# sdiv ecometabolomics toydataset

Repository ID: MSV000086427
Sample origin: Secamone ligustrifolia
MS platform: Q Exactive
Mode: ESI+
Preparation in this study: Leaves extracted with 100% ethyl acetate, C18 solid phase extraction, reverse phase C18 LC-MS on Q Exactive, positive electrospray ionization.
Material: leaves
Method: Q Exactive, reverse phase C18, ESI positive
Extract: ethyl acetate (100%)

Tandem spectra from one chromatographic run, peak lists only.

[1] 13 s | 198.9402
strong (>30%): 84.960
medium (5-30%): 180.984 74.097 102.971 162.974
weak (<5%): 188.956 132.966 152.952 160.961 120.981

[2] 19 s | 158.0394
strong (>30%): 79.022 80.025
medium (5-30%): 116.006 80.021 107.001
weak (<5%): 63.999 86.004 117.003 125.011 61.012

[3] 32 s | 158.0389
strong (>30%): 79.022 80.026 116.006
medium (5-30%): 80.022 107.001 86.005
weak (<5%): 63.999 117.004 125.011 95.010

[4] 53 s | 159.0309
strong (>30%): 79.022 81.018
medium (5-30%): 116.006 128.951 55.935 146.961
weak (<5%): 117.003 107.000 135.945 65.994

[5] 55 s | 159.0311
strong (>30%): 79.022 81.018
medium (5-30%): 55.935 128.951 116.006 146.961 135.946 107.000
weak (<5%): 117.003 72.938

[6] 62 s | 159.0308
strong (>30%): 79.022 81.018
medium (5-30%): 116.006 55.935 128.951 146.961 135.945 107.000 153.956 72.938

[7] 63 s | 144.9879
strong (>30%): 62.019 123.992 114.987 79.022 134.920
medium (5-30%): 100.076 121.967 122.019 61.012 116.910

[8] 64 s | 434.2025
strong (>30%): 434.202
medium (5-30%): 371.134 221.118
weak (<5%): 377.990 193.123 378.031 263.127 242.036 330.722 196.131

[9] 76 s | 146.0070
strong (>30%): 116.006 107.000
medium (5-30%): 86.004 57.034 125.011 62.019 76.999 95.009 79.022
weak (<5%): 100.076

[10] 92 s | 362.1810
strong (>30%): 327.144 309.133 345.155 281.138 241.071 195.102 362.179 221.117 205.123 71.050

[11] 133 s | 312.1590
strong (>30%): 266.153 312.159 294.148 240.138
medium (5-30%): 175.099 203.094 184.075 210.091 256.096 91.054

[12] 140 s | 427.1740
strong (>30%): 427.174 105.070
medium (5-30%): 175.075 307.132 339.158 367.153 133.065 91.055 349.142 325.143

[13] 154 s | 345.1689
strong (>30%): 345.169 105.070 91.055
medium (5-30%): 123.044 309.149 327.159 133.065 237.090 95.086 195.102

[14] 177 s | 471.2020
strong (>30%): 131.049 105.070 105.034 453.191 91.055 421.164
medium (5-30%): 381.204 403.154 103.055 435.181

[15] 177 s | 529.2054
strong (>30%): 529.204
medium (5-30%): 471.162 253.068 511.193
weak (<5%): 319.116 241.084 219.064 91.055 193.048 320.030

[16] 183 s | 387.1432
strong (>30%): 341.139 269.081 387.143 369.133 91.055
medium (5-30%): 105.070 323.128 195.029 169.050 291.102

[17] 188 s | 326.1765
strong (>30%): 326.177 294.150 266.155 240.139
medium (5-30%): 175.100 270.114 203.095 184.077 210.092
weak (<5%): 91.055

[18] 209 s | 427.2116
strong (>30%): 355.155 427.210 105.071 91.055
medium (5-30%): 337.144 131.050 381.206 223.096 409.201 339.160

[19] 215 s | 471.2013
strong (>30%): 131.049 471.199 105.070 91.055 453.191
medium (5-30%): 421.161 435.180 103.055 403.154 375.159

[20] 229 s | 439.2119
strong (>30%): 105.071 73.066 439.217 91.055 131.049 421.203 407.189
medium (5-30%): 389.175 247.134 247.098

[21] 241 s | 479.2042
strong (>30%): 245.043
medium (5-30%): 172.985 277.070 190.996 410.133 321.111 105.071 447.182
weak (<5%): 411.141 377.138

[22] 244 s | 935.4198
strong (>30%): 479.205 410.134
medium (5-30%): 351.121 321.110 279.063 278.076 411.142 219.063
weak (<5%): 333.110 339.085

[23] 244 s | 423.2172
strong (>30%): 235.097 423.222 105.070 405.208
medium (5-30%): 193.050 91.055 231.138 189.091 219.102 263.091

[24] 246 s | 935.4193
strong (>30%): 479.205 410.134 351.121
medium (5-30%): 321.110 278.077 279.063 411.142 245.042 339.084 393.131

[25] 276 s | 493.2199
strong (>30%): 493.223 219.027 291.084
medium (5-30%): 461.195 424.150 333.094 393.131 475.270 321.074
weak (<5%): 277.070

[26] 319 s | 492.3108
strong (>30%): 368.185 380.185
medium (5-30%): 492.312 424.248 423.241 408.217 422.232 86.097 356.185
weak (<5%): 283.097

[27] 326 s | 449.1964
strong (>30%): 393.133 185.096
medium (5-30%): 195.029 213.039 325.107 449.196
weak (<5%): 378.008 67.055 91.055 169.049

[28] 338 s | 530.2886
strong (>30%): 530.288
medium (5-30%): 402.204 346.142
weak (<5%): 259.199 364.154 412.186 454.310 206.074 161.935

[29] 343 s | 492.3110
strong (>30%): 460.284 404.222
medium (5-30%): 319.133 219.139 86.097 376.228 163.076
weak (<5%): 91.055 378.001 492.316

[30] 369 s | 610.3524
strong (>30%): 610.352 482.269 470.234
medium (5-30%): 355.069 411.219 239.096 73.048 285.010 91.058 299.061
